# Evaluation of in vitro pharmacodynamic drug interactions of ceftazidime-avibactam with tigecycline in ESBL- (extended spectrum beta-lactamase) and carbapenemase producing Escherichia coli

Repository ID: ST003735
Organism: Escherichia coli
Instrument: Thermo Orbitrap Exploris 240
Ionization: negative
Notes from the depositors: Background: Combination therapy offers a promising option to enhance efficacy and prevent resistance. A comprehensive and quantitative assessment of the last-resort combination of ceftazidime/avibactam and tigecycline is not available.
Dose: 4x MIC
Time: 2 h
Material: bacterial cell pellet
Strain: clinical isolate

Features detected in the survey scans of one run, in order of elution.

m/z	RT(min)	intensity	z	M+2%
243.100	19.86	7.6e4	-	-
214.073	19.86	7.5e4	-	-
228.089	19.86	7.3e4	-	-
188.058	19.86	7.1e4	-	-
255.100	19.86	6.4e4	-	-
227.105	19.86	6.3e4	-	-
65.015	19.87	1.1e6	-	-
61.988	19.88	9.0e4	-	-
198.079	19.89	2.2e5	-	-
188.094	19.89	7.6e4	-	-
73.030	19.91	9.5e5	-	-
61.018	19.93	2.0e6	-	-
73.030	19.94	9.9e5	-	-
109.041	19.94	8.4e5	-	-
107.036	19.94	6.3e5	-	-
145.052	19.94	5.4e5	-	-
132.057	19.94	4.6e5	-	-
107.044	19.94	3.6e5	-	-
130.041	19.94	3.3e5	-	-
133.052	19.94	2.9e5	-	-
118.041	19.94	2.6e5	-	-
131.036	19.94	2.4e5	-	-
148.052	19.94	2.3e5	-	-
123.056	19.94	1.8e5	-	-
121.052	19.94	1.7e5	-	-
134.036	19.94	1.7e5	-	-
147.068	19.94	1.6e5	-	-
150.067	19.94	1.4e5	-	-
122.036	19.94	1.4e5	-	-
66.010	19.94	1.3e5	-	-
144.057	19.94	1.3e5	-	-
134.072	19.94	1.2e5	-	-
116.026	19.94	1.2e5	-	-
161.083	19.94	9.2e4	-	-
149.047	19.94	8.3e4	-	-
108.020	19.94	7.8e4	-	-
81.046	19.94	7.5e4	-	-
